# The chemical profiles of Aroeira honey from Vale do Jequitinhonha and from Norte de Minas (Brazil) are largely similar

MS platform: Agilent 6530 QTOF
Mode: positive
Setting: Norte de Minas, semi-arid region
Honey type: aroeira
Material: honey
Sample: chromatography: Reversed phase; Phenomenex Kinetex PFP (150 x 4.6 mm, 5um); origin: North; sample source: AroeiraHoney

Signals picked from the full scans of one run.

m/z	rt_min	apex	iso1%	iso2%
334.106	8.23	1.0e3	-	-
389.180	8.23	4.2e3	-	-
321.146	8.23	2.2e3	-	-
167.107	8.23	9.9e2	-	-
229.098	8.24	2.9e3	-	-
389.132	8.24	2.9e3	25	-
118.918	8.25	2.8e3	-	-
141.957	8.25	1.2e3	-	-
294.135	8.25	9.9e2	-	-
365.108	8.25	9.9e2	-	-
216.978	8.25	9.9e2	-	-
287.110	8.27	3.3e3	-	-
146.061	8.27	2.7e3	-	-
303.137	8.27	2.0e3	-	-
118.066	8.27	1.3e3	-	-
129.055	8.27	1.0e3	-	-
322.201	8.28	2.5e3	-	-
188.071	8.28	2.2e3	-	-
211.087	8.28	1.9e3	-	-
202.144	8.28	1.5e3	-	-
323.208	8.28	1.3e3	-	-
318.191	8.28	1.2e3	-	-
317.186	8.28	2.7e3	-	-
131.049	8.28	1.6e3	-	-
306.095	8.28	1.3e3	-	-
135.047	8.28	1.3e3	-	-
156.139	8.28	1.2e3	-	-
135.081	8.28	1.0e3	-	-
172.113	8.29	2.4e3	-	-
123.081	8.29	1.1e3	-	-
144.982	8.29	1.1e3	-	-
120.081	8.30	4.3e3	-	-
257.188	8.30	2.9e3	30	-
103.055	8.30	2.1e3	-	-
321.143	8.30	1.8e3	-	-
441.296	8.30	1.1e3	-	-
123.118	8.30	1.1e3	-	-
218.119	8.31	2.5e3	-	-
107.050	8.31	2.1e3	-	-
192.134	8.31	1.9e3	-	-
135.044	8.31	1.1e3	-	-
355.186	8.31	1.0e3	-	-
324.164	8.32	2.7e3	-	-
122.968	8.32	1.5e3	-	-
329.115	8.32	1.1e3	-	-
167.036	8.34	1.5e3	-	-
197.077	8.34	1.2e3	-	-
419.315	8.34	1.0e3	-	-
245.096	8.35	1.4e3	-	-
307.159	8.35	1.0e3	-	-
360.108	8.36	1.3e3	32	-
405.160	8.36	1.1e3	-	-
137.964	8.36	1.0e3	-	-
232.134	8.37	3.8e3	-	-
267.119	8.37	1.8e3	-	-
238.142	8.37	1.3e3	-	-
170.998	8.37	1.2e3	-	-
210.111	8.37	9.8e2	-	-
345.145	8.38	2.0e3	-	-
463.173	8.38	1.7e3	50	-
279.161	8.38	1.7e3	-	-
134.942	8.38	1.2e3	-	-
289.120	8.39	3.7e3	28	-
188.165	8.39	3.3e3	-	-
304.129	8.39	1.7e3	-	-
467.190	8.39	1.2e3	-	-
272.188	8.39	1.1e3	-	-
192.139	8.39	1.3e3	-	-
220.136	8.39	1.1e3	-	-
156.080	8.39	1.1e3	-	-
303.144	8.41	1.5e3	-	-
152.982	8.41	1.4e3	-	-
279.133	8.42	1.6e3	-	-
322.202	8.42	1.6e3	-	-
279.157	8.42	1.5e3	-	-
355.186	8.42	1.5e3	-	-
283.176	8.44	2.1e3	-	-
441.299	8.44	1.2e3	-	-
362.217	8.44	1.1e3	-	-
499.143	8.45	1.5e3	-	-
304.119	8.45	3.2e3	-	-
225.110	8.45	1.7e3	-	-
216.160	8.45	1.5e3	-	-
143.033	8.45	1.1e3	-	-
186.149	8.46	1.5e3	-	-
170.995	8.46	1.3e3	-	-
372.167	8.47	1.1e3	-	-
419.315	8.47	1.1e3	-	-
112.006	8.47	1.0e3	-	-
105.034	8.48	1.6e3	-	-
368.148	8.48	1.2e3	-	-
390.186	8.48	1.1e3	-	-
124.991	8.48	1.1e3	-	-
114.949	8.49	1.1e3	-	-
216.980	8.50	1.1e3	-	-
301.195	8.50	1.0e3	-	-
287.110	8.50	3.3e3	-	-
134.893	8.50	1.2e3	-	-
116.072	8.50	1.0e3	-	-
261.129	8.51	1.7e3	-	-
325.119	8.51	1.6e3	-	-
166.959	8.51	1.3e3	-	-
332.139	8.52	1.3e3	-	-
167.035	8.52	1.3e3	-	-
122.058	8.52	1.2e3	-	-
227.175	8.52	9.9e2	-	-
275.051	8.53	1.9e3	21	-
353.123	8.53	1.6e3	-	-
289.118	8.54	1.8e3	-	-
324.145	8.54	1.7e3	-	-
210.111	8.54	1.4e3	-	-
214.088	8.54	1.4e3	-	-
255.149	8.54	1.3e3	-	-
244.166	8.54	1.1e3	-	-
169.076	8.55	2.7e3	-	-
332.134	8.55	1.3e3	-	-
140.986	8.55	9.9e2	-	-
134.944	8.55	9.9e2	-	-
238.145	8.55	1.8e3	-	-
126.948	8.55	1.1e3	-	-
111.045	8.56	1.2e3	-	-
347.125	8.57	2.3e3	-	-
245.100	8.57	1.4e3	-	-
217.107	8.57	1.2e3	-	-
123.100	8.58	1.2e3	-	-
465.188	8.58	1.1e3	-	-
479.169	8.58	9.8e2	-	-
243.045	8.59	4.0e3	20	-
190.123	8.59	4.0e3	-	-
249.061	8.59	3.4e3	-	-
162.114	8.59	1.0e3	-	-
160.076	8.60	3.8e3	-	-
429.170	8.60	1.3e3	-	-
311.107	8.60	1.1e3	-	-
245.078	8.60	1.1e3	-	-
373.184	8.61	2.9e3	-	-
367.151	8.61	2.6e3	27	-
275.048	8.61	2.4e3	-	-
303.146	8.61	1.2e3	-	-
170.997	8.61	1.1e3	-	-
124.040	8.61	1.0e3	-	-
194.117	8.61	9.9e2	-	-
227.080	8.61	2.3e3	-	-
149.060	8.61	1.9e3	-	-
140.958	8.61	1.2e3	-	-
151.030	8.61	1.2e3	-	-
261.045	8.61	1.1e3	-	-
135.080	8.61	1.1e3	-	-
255.272	8.61	1.0e3	-	-
216.121	8.61	9.8e2	-	-
200.165	8.62	3.5e3	19	-
349.098	8.62	1.3e3	-	-
363.114	8.62	1.3e3	-	-
329.172	8.63	2.4e3	32	-
313.127	8.63	2.3e3	-	-
313.180	8.63	9.8e2	-	-
315.156	8.64	2.2e3	-	-
279.161	8.64	1.8e3	-	-
319.131	8.64	1.1e3	-	-
118.919	8.65	3.0e3	-	-
318.116	8.65	1.5e3	-	-
122.056	8.65	1.3e3	-	-
359.129	8.65	1.2e3	-	-
324.137	8.66	2.5e3	-	-
349.100	8.66	1.3e3	-	-
280.189	8.66	1.1e3	-	-
384.156	8.66	2.8e3	31	-
207.140	8.67	2.1e3	-	-
405.164	8.67	1.6e3	-	-
105.036	8.67	1.6e3	-	-
390.182	8.67	1.4e3	-	-
431.180	8.67	1.2e3	-	-
307.081	8.67	1.2e3	-	-
178.086	8.68	2.8e3	-	-
405.167	8.68	1.5e3	-	-
283.108	8.68	1.4e3	-	-
136.112	8.68	1.2e3	-	-
353.124	8.68	1.1e3	-	-
266.139	8.68	1.0e3	-	-
382.144	8.68	1.0e3	-	-
216.980	8.68	1.0e3	-	-
174.993	8.68	1.0e3	-	-
123.081	8.69	1.2e3	-	-
247.129	8.69	1.1e3	-	-
256.109	8.70	2.2e3	-	-
149.095	8.70	2.0e3	-	-
189.128	8.70	1.8e3	-	-
273.185	8.70	1.5e3	-	-
110.069	8.70	1.1e3	-	-
351.102	8.70	1.1e3	-	-
201.122	8.71	1.0e3	-	-
261.132	8.72	1.5e3	-	-
186.151	8.72	1.2e3	-	-
124.039	8.72	1.0e3	-	-
217.107	8.72	1.4e3	-	-
158.061	8.72	1.2e3	-	-
313.175	8.72	1.1e3	-	-
260.109	8.72	9.9e2	-	-
259.110	8.73	4.3e3	-	-
137.964	8.73	1.7e3	-	-
